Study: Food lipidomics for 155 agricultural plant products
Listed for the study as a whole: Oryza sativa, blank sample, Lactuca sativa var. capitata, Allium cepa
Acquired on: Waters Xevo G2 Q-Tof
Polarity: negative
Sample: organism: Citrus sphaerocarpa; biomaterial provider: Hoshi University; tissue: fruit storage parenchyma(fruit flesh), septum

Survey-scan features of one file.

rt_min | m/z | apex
6.35 | 696.4744 | 3.9e2
6.36 | 192.0296 | 2.3e2
6.36 | 146.8786 | 1.3e2
6.36 | 945.7227 | 1.2e2
6.36 | 557.4255 | 4.1e2
6.36 | 928.7384 | 2.9e2
6.36 | 911.6938 | 2.1e2
6.37 | 133.0156 | 5.0e2
6.37 | 946.7277 | 1.2e2
6.37 | 224.9058 | 1.2e2
6.37 | 137.0080 | 4.9e2
6.37 | 734.4640 | 2.1e2
6.37 | 123.0546 | 1.2e2
6.37 | 699.4952 | 3.0e2
6.37 | 918.7198 | 2.3e2
6.37 | 785.6731 | 1.8e2
6.37 | 405.0278 | 1.1e2
6.38 | 101.9368 | 1.4e2
6.38 | 923.6879 | 1.1e2
6.38 | 871.6536 | 4.3e2
6.38 | 793.4185 | 3.7e2
6.38 | 873.6689 | 3.4e2
6.38 | 159.9770 | 1.3e2
6.38 | 771.3886 | 1.2e2
6.39 | 743.6528 | 1.7e2
6.39 | 144.9201 | 1.3e2
6.39 | 840.6425 | 5.7e2
6.39 | 829.5799 | 3.3e2
6.39 | 886.6879 | 3.6e2
6.39 | 134.8953 | 2.6e2
6.40 | 299.2003 | 2.9e2
6.40 | 485.2734 | 1.6e2
6.40 | 884.6501 | 1.5e2
6.40 | 114.9977 | 1.5e2
6.40 | 134.0374 | 1.2e2
6.41 | 197.8059 | 2.3e2
6.41 | 870.6361 | 4.5e2
6.41 | 875.6703 | 2.8e2
6.42 | 755.6621 | 3.5e2
6.42 | 922.7004 | 1.9e2
